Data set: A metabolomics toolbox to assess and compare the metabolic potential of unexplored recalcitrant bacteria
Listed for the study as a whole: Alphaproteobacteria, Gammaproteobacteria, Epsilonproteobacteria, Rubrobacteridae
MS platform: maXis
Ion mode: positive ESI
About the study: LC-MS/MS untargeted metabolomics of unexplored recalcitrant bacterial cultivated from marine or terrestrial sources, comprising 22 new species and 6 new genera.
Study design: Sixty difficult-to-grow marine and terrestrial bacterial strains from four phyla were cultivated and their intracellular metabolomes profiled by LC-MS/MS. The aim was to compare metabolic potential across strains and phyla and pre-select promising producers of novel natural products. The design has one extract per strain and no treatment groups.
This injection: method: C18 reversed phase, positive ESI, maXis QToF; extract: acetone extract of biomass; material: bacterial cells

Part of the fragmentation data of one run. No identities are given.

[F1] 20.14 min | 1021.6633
- 226.9519[2%]
- 765.4241[2%]
- 1021.6634[100%]

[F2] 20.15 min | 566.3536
- 90.9771[10%]
- 158.9647[3%]
- 226.9516[23%]
- 283.2638[4%]
- 362.9274[3%]
- 533.8176[2%]
- 566.3522[100%]

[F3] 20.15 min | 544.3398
- 544.3395[100%]

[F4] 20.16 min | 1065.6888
- 226.9519[3%]
- 809.4460[3%]
- 1065.6892[100%]

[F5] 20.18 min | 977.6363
- 90.9765[2%]
- 226.9504[2%]
- 977.6358[100%]

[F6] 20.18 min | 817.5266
- 226.9510[3%]
- 817.5267[100%]

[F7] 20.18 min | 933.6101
- 933.6111[100%]

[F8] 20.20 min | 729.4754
- 591.5341[3%]
- 727.4919[1%]
- 729.4744[100%]

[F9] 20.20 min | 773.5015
- 195.0030[3%]
- 771.5214[2%]
- 773.5018[100%]

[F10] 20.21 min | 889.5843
- 889.5834[100%]

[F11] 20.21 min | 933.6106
- 933.6108[100%]

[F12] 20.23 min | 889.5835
- 889.5859[100%]
